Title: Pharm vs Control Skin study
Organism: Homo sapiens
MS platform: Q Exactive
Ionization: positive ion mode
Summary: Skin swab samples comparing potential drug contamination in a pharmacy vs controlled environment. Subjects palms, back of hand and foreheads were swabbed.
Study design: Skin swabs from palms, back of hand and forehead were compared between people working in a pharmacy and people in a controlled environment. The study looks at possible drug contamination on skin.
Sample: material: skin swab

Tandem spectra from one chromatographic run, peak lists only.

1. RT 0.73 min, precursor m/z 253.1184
Mass	I
60.0449	20
69.0702	10
89.0598	7
97.0650	10
103.0392	8
115.0756	5
120.0810	30
121.0398	26
139.0499	9
142.8219	5
166.0865	43
175.0858	7
206.0853	4
207.1136	7
217.0979	5
235.1078	100
253.1210	70

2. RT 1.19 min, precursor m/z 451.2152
Mass	I
57.0513	4
70.0666	5
180.1823	5
216.8788	6
313.3276	12
313.3625	8
451.2150	100

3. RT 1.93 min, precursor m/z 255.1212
Mass	I
51.0171	5
91.8903	9
95.0493	8
95.0921	6
99.0441	13
109.1021	6
123.0799	9
149.0964	10
167.0704	18
207.1383	6
237.1125	10
255.1205	100

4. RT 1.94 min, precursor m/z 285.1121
Mass	I
67.0314	4
70.9306	4
95.0490	5
99.0443	5
125.0599	5
140.8183	5
161.0595	21
182.8068	4
193.0644	9
221.0597	16
221.0803	5
225.0914	56
253.0861	100
267.1221	6
285.1106	68

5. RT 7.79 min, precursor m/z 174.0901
Mass	I
65.0266	10
92.0369	46
133.0634	42
174.0903	100

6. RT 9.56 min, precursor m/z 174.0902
Mass	I
53.0672	5
61.0754	4
65.0264	16
75.9533	6
92.0370	43
111.0555	9
132.0550	8
133.0635	52
174.0901	100

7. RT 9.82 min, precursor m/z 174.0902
Mass	I
65.0265	16
86.8767	5
92.0371	58
106.0521	8
132.0560	6
133.0635	52
174.0901	100
